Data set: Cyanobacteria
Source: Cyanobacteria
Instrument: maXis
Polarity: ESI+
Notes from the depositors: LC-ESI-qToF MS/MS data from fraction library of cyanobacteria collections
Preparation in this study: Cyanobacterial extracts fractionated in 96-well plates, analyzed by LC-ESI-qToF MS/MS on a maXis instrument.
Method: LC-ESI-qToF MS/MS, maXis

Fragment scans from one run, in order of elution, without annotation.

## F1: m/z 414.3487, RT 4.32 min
large [> 20 %]: 338.212 339.220 414.343. medium [5–20 %]: 119.083 123.058 123.087 147.113 160.985 163.093 165.888 194.016 220.137 228.135 240.136 246.185 259.203 270.104 274.213 276.226 296.259 318.258 333.206 334.202 341.057 376.313 387.139 400.194 412.288.

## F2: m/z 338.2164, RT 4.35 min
large [> 20 %]: 338.214. medium [5–20 %]: 274.215. small [≤ 5 %]: 268.121 275.217 323.192 335.703 336.198.

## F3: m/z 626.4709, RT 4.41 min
large [> 20 %]: 338.213 339.215. medium [5–20 %]: 104.108 105.066 144.047 190.113 242.195 245.090 245.202 274.216 275.278 336.219 340.220 367.131 377.199 407.988 447.233 453.179 566.289. small [≤ 5 %]: 105.009 233.198 277.166 341.216 447.267 447.873 546.136 576.707 616.042.

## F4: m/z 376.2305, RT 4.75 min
large [> 20 %]: 374.272 376.228. medium [5–20 %]: 98.096 122.058 138.055 152.113 155.103 157.959 175.106 176.967 181.084 184.981 221.078 222.872 228.147 231.133 238.913 240.176 240.204 263.120 269.114 280.213 294.124 312.228 333.193 355.123 360.290 374.235.

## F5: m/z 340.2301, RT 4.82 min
large [> 20 %]: 338.213 340.228. medium [5–20 %]: 274.215 276.206. small [≤ 5 %]: 162.969 163.137 165.130 174.146 195.204 202.031 222.218 223.094 260.078 261.151 273.115 275.208 277.216 278.247 290.171 291.244 296.087 304.245 319.139 323.183 323.265 337.212 337.245 338.691.

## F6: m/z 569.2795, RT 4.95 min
large [> 20 %]: 569.275. medium [5–20 %]: 105.068 191.116 226.955 256.193 265.136 278.214 282.145 286.185 287.154 294.938 309.139 316.199 322.205 353.018 358.216 362.107 367.001 369.071 437.667 447.224 465.270 470.937 491.200 539.260 553.378 556.370 558.686.

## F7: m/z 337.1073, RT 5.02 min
large [> 20 %]: 337.105. medium [5–20 %]: 335.220. small [≤ 5 %]: 54.985 105.070 107.083 132.087 149.126 155.088 161.092 165.090 176.994 207.098 208.099 240.090 247.132 248.018 250.151 271.152 274.218 275.178 281.113 296.868 310.916 317.207 318.220 319.076 319.230 320.259.

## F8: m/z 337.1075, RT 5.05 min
large [> 20 %]: 337.104. medium [5–20 %]: 335.218. small [≤ 5 %]: 83.072 123.120 134.106 135.082 147.079 151.145 158.124 173.110 177.105 197.979 235.953 252.049 255.945 259.167 274.207 276.914 291.193 292.221 300.219 301.219 303.347 309.240 317.134 319.257 323.159 335.125.

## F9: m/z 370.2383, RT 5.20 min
large [> 20 %]: 370.235. medium [5–20 %]: 121.101 132.997 147.123 149.160 188.077 192.141 206.020 206.071 210.186 221.155 226.162 239.240 248.175 260.210 266.914 285.104 292.189 293.210 295.188 302.180 308.010 311.137 332.235 339.376 352.269 367.353 368.203.

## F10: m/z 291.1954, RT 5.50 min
large [> 20 %]: 289.175 291.192. medium [5–20 %]: 160.139 204.065 273.182. small [≤ 5 %]: 110.067 123.116 135.082 138.088 139.133 150.097 187.161 191.105 202.991 207.092 220.936 227.171 235.055 243.125 253.115 264.235 267.064 269.000 271.099 273.036 278.244 284.967 289.142.

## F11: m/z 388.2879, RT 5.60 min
large [> 20 %]: 309.203 310.204 388.283. medium [5–20 %]: 116.069 122.109 158.060 166.030 176.095 189.163 195.179 201.090 203.062 206.157 235.131 253.198 291.149 291.189 305.140 345.173 353.227 355.198 369.242 369.717 383.225 384.208 385.225 386.231 386.267.

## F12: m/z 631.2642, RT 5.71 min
large [> 20 %]: 631.257. medium [5–20 %]: 205.175 207.098 211.064 229.070 231.039 234.147 235.098 249.120 268.200 309.206 319.217 325.163 343.180 347.161 347.192 349.128 363.215 410.262 501.817 509.253 510.248 522.244 535.253 549.256 553.289 629.152 629.254.

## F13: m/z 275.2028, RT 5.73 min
large [> 20 %]: 93.069 103.058 105.070 107.067 107.084 111.045 117.070 119.087 120.085 127.036 131.090 133.102 135.117 147.077 147.116 149.131 158.107 158.914 160.128 167.109 173.131 193.124 203.108 219.178 235.095 235.174 257.187 260.229.

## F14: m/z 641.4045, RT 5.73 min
large [> 20 %]: 207.102 246.156 333.203 334.207 355.184 357.148. medium [5–20 %]: 136.074 159.073 173.056 205.124 223.133 227.101 229.082 233.061 247.162 268.134 281.116 287.157 297.160 307.130 313.171 314.178 331.185 337.170 340.102 356.184 372.278 373.146.

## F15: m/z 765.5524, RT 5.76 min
large [> 20 %]: 765.549. medium [5–20 %]: 185.097 187.147 207.072 225.150 262.017 291.186 321.173 327.161 347.190 353.055 356.181 393.276 401.206 405.262 411.198 413.226 423.173 428.280 431.249 436.282 463.263 477.229 500.115 560.287 560.372 564.350 763.539.

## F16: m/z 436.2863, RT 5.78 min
large [> 20 %]: 436.280. medium [5–20 %]: 131.087 146.973 147.053 147.082 159.120 169.105 177.160 211.062 213.055 220.146 225.162 231.093 235.098 247.085 267.132 298.193 309.216 321.133 336.215 341.211 341.255 355.171 401.249 404.307 433.268 434.130 434.304.

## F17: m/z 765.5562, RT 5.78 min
large [> 20 %]: 765.549. medium [5–20 %]: 182.125 223.112 273.181 281.176 288.066 290.144 349.176 352.184 352.214 363.194 365.203 384.297 393.217 396.246 402.300 435.176 436.274 453.277 498.985 594.385 596.323 699.325 749.386 752.539 756.946 761.448 763.554.

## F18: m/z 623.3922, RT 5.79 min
large [> 20 %]: 207.097 208.100 309.202 310.206 315.193 316.194 333.203 334.205. medium [5–20 %]: 195.098 199.111 205.163 227.087 247.129 273.793 284.211 287.164 288.167 289.185 295.156 313.175 331.185 335.203 335.260 341.200 342.211 355.181 359.222 360.714.

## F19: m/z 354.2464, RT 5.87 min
large [> 20 %]: 311.159 354.242. medium [5–20 %]: 120.079 122.095 131.087 149.066 150.952 157.103 163.109 191.091 199.010 207.138 225.085 229.124 239.095 269.119 291.253 314.270 339.197. small [≤ 5 %]: 119.085 124.076 135.089 136.088 204.110 231.178 241.078 268.106 283.240.

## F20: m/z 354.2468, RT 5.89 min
large [> 20 %]: 354.244. medium [5–20 %]: 290.243 311.161. small [≤ 5 %]: 109.103 147.077 153.057 159.072 173.131 189.156 190.096 192.069 194.129 216.119 220.934 225.222 229.082 229.120 231.175 247.247 249.141 270.161 306.242 326.225 331.202 332.203 339.164 339.193 352.237.

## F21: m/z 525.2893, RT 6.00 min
large [> 20 %]: 508.276 525.285. medium [5–20 %]: 143.083 202.144 244.187 300.128 328.238 343.188 360.057 371.257 375.152 408.241 410.262 428.245 433.753 434.250 435.254 436.255 437.221 438.244 448.268 452.247 497.342 500.266 507.273 522.249 522.358 523.384.

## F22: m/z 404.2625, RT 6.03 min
large [> 20 %]: 404.258. medium [5–20 %]: 402.258 402.300. small [≤ 5 %]: 105.074 152.077 163.058 163.091 169.069 171.125 174.054 206.117 209.111 219.020 233.107 280.159 287.246 291.196 300.904 302.249 316.149 317.169 329.248 340.265 367.141 375.275 398.289 401.247 401.293.

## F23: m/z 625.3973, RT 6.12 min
large [> 20 %]: 625.391. medium [5–20 %]: 165.128 193.011 215.084 216.105 253.166 271.162 285.245 317.189 331.186 335.155 341.206 359.212 371.204 379.917 438.138 456.732 465.189 600.872 619.852. small [≤ 5 %]: 253.081 259.203 289.156 311.256 343.241 374.255 438.192 518.255.

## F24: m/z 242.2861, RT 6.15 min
large [> 20 %]: 240.231 242.284. small [≤ 5 %]: 59.904 95.082 109.097 135.110 141.983 142.121 149.129 152.069 162.979 164.015 167.150 168.153 169.082 170.152 173.016 175.103 180.186 180.985 184.040 189.135 192.042 196.053 197.995 207.072 226.185 234.053.

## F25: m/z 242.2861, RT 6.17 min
large [> 20 %]: 240.231 242.284. medium [5–20 %]: 156.140. small [≤ 5 %]: 107.084 113.059 123.045 128.106 130.046 140.147 141.057 142.123 149.128 165.095 167.147 168.144 171.120 177.052 184.172 187.017 187.101 193.185 197.975 201.023 202.023 203.988 217.074 222.127 223.211.

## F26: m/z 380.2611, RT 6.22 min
large [> 20 %]: 380.258. medium [5–20 %]: 139.112 179.140 223.142 229.136 282.242 283.244 316.260 336.070 346.308 361.180 362.709 364.320 372.248 377.227 378.205. small [≤ 5 %]: 140.120 174.077 203.142 203.182 213.020 226.182 237.104 266.252 283.106 305.213 347.312 357.211.

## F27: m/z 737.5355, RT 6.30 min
large [> 20 %]: 380.260 381.260. medium [5–20 %]: 239.073 316.262 317.271 382.259 421.233. small [≤ 5 %]: 171.032 221.054 249.148 254.025 255.089 277.004 299.236 300.201 379.238 397.337 402.299 422.228 430.303 469.194 479.362 542.297 546.206 584.153 613.491 669.379 689.315.

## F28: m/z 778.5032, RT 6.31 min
large [> 20 %]: 314.233 321.143 374.171 380.258 381.262 421.237. medium [5–20 %]: 95.084 100.112 123.063 194.119 291.095 305.232 315.236 316.260 352.188 368.227 389.155 423.237 432.188 442.242 492.295 592.382 601.887 601.905 668.448 672.424 672.939 743.443.

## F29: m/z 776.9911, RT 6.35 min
large [> 20 %]: 314.233 352.187 374.167 380.263 421.233. medium [5–20 %]: 155.105 183.071 315.235 334.170 337.154 353.187 361.225 368.249 375.171 381.261 422.236 454.158 515.338 563.968 590.395 592.389 601.391 601.895 654.881 672.433 672.746 672.929 686.835.

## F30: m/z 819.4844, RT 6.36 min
large [> 20 %]: 421.229 422.231. medium [5–20 %]: 146.988 162.050 241.170 253.166 315.205 321.139 322.148 323.142 326.158 352.192 365.139 386.243 408.028 420.284 428.192 438.295 442.259 476.302 505.274 511.300 603.338 624.320 753.370 799.477 808.395 817.472.

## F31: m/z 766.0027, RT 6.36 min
large [> 20 %]: 314.232 352.189 421.232. medium [5–20 %]: 210.114 315.233 334.176 353.192 355.226 365.139 380.256 411.296 422.238 441.314 661.450 661.945. small [≤ 5 %]: 128.112 155.103 229.151 256.178 316.237 335.163 354.175 385.258 420.321 443.160 590.394 601.907 762.521.

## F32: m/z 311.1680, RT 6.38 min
large [> 20 %]: 311.164. medium [5–20 %]: 93.080 109.076 118.085 123.081 141.081 155.106 169.126 177.134 206.131 241.136 265.178 269.108 277.216 281.150 282.069 291.200 307.242 309.128. small [≤ 5 %]: 207.101 308.099.

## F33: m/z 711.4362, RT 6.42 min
large [> 20 %]: 379.252 380.260 598.348 711.431. medium [5–20 %]: 180.172 275.136 300.077 328.228 329.213 344.226 347.090 361.235 369.217 376.219 377.215 381.263 382.262 383.220 397.201 397.266 399.241 490.257 498.231 501.300 548.968 599.346 600.355 612.415.

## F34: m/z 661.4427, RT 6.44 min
large [> 20 %]: 332.258. medium [5–20 %]: 121.066 138.093 333.199 333.261 334.235 335.219 354.239. small [≤ 5 %]: 109.107 139.093 161.125 202.051 212.211 232.145 265.191 331.148 331.187 332.388 349.233 355.241 364.290 365.130 483.240 546.332 547.263 589.278 642.356 659.362.

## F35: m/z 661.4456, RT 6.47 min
large [> 20 %]: 332.258 333.261. medium [5–20 %]: 121.065. small [≤ 5 %]: 138.091 212.201.

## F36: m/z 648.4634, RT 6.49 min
large [> 20 %]: 317.175 317.208 318.212 354.240. medium [5–20 %]: 117.053 134.858 241.841 278.114 316.230 318.183 319.214 332.249 334.229 355.201 355.245 365.142 377.164 518.267 545.252. small [≤ 5 %]: 111.091 304.044 315.194 333.177 339.156 346.196 352.188 354.298 357.147.

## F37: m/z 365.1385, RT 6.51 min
large [> 20 %]: 363.249 365.135. medium [5–20 %]: 137.085 220.166 221.176 290.250 347.254 348.292 362.237. small [≤ 5 %]: 51.054 106.074 121.066 137.060 151.067 152.074 153.075 157.079 163.121 225.168 236.166 252.242 274.182 287.138 327.196 330.253 345.217 346.274 350.033.

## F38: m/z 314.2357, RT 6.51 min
large [> 20 %]: 113.055 118.082 133.100 139.074 146.841 160.824 169.098 175.110 177.163 185.105 193.080 193.099 196.184 275.092 280.270 284.229 284.272 285.286 312.251.

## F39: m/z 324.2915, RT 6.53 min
large [> 20 %]: 322.307 324.291. medium [5–20 %]: 91.054 95.084 113.103 123.116 133.100 145.102 149.129 152.111 154.123 168.175 170.189 182.155 184.171 209.176 210.189 212.199 224.202 226.182 226.211 227.187 228.190 230.203 247.047 285.282 294.281 322.238.

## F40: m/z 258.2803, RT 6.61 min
large [> 20 %]: 256.298 258.277. medium [5–20 %]: 198.830 202.119 220.120. small [≤ 5 %]: 110.109 113.096 122.098 141.093 141.140 151.109 164.154 179.142 181.060 183.074 185.119 189.093 189.164 198.926 204.110 207.178 213.049 239.088 240.264 244.162 245.221 252.081 256.260.

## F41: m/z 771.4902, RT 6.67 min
large [> 20 %]: 771.488. medium [5–20 %]: 101.117 130.887 229.200 233.152 285.145 298.207 309.258 310.210 314.228 318.059 345.127 386.285 386.312 388.310 397.292 399.210 409.246 430.905 434.272 595.394 627.031 627.779 647.358 660.330 672.435 723.440 765.947.

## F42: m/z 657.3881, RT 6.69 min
large [> 20 %]: 469.280 657.381. medium [5–20 %]: 147.121 257.150 285.240 286.247 313.268 316.188 345.242 354.253 358.140 362.242 384.153 388.280 418.694 429.177 446.261 447.240 447.305 453.213 462.236 470.281 505.269 523.505 612.377 655.308 655.427. small [≤ 5 %]: 324.187.

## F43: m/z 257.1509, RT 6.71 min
large [> 20 %]: 255.248 257.148. medium [5–20 %]: 178.165 214.184 254.243. small [≤ 5 %]: 109.101 138.104 150.134 172.153 185.149 186.965 191.146 195.174 196.178 213.107 219.132 241.192.

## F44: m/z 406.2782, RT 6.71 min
large [> 20 %]: 406.274. medium [5–20 %]: 339.195. small [≤ 5 %]: 117.070 177.162 191.119 192.102 192.130 193.144 198.049 229.080 229.113 248.156 251.134 258.188 269.145 280.833 286.212 310.216 310.260 315.251 320.171 325.134 349.233 350.081 352.693 359.276 392.247 404.263.

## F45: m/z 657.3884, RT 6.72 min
large [> 20 %]: 469.274 657.383. medium [5–20 %]: 211.093 269.141 285.246 361.236 420.292 429.173 444.338 470.281 655.369. small [≤ 5 %]: 107.083 148.093 202.065 267.129 290.131 314.718 329.155 350.264 362.236 377.117 466.254 495.245 515.300 518.311 524.243 594.692 654.376.

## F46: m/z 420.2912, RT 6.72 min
large [> 20 %]: 213.185 420.287. medium [5–20 %]: 177.161 195.175 218.124 354.240 355.251 385.234 387.253. small [≤ 5 %]: 111.122 121.106 122.100 135.039 193.069 195.113 223.092 249.041 287.164 288.161 289.169 302.184 303.155 333.202 337.184 347.157 354.178 377.213 401.290.

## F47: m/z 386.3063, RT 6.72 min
large [> 20 %]: 386.304. medium [5–20 %]: 136.075 158.061 266.214 320.295 321.303 339.200 384.287. small [≤ 5 %]: 105.040 130.066 148.076 149.080 212.195 222.144 251.141 254.105 273.224 301.243 302.216 309.204 328.119 338.200 342.246 345.250 349.243 350.178 369.254 370.273.

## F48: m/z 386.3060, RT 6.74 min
large [> 20 %]: 386.302. medium [5–20 %]: 257.108 288.232 315.198 320.294 339.196 384.290. small [≤ 5 %]: 133.064 144.992 148.081 150.088 172.059 207.032 212.074 223.060 226.044 257.158 266.222 267.207 303.160 310.206 317.194 319.209 321.305 346.149 371.101 384.217 384.251.

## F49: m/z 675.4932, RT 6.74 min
large [> 20 %]: 251.131 269.143 287.150 359.219 360.224 362.236 463.308 464.314 481.316 482.323. medium [5–20 %]: 214.144 231.093 252.132 253.140 257.150 270.140 337.234 338.245 339.239 341.198 361.230 363.233 422.216 460.289 465.311 472.762 481.379 555.303.

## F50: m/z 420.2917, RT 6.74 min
large [> 20 %]: 420.286. medium [5–20 %]: 177.034 178.094 179.068 213.087 233.114 247.133 259.134 296.180 308.856 320.090 354.238 373.220 373.697 377.802 385.233 386.239 387.249 410.258 418.286. small [≤ 5 %]: 135.117 177.087 213.185 241.161 260.146 279.115 334.146 362.288.

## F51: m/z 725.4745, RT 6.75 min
large [> 20 %]: 257.148 725.468. medium [5–20 %]: 258.153 359.211 392.252 492.318 723.494. small [≤ 5 %]: 107.087 321.166 377.237 386.298 391.282 393.259 409.253 491.305 722.393 722.503.
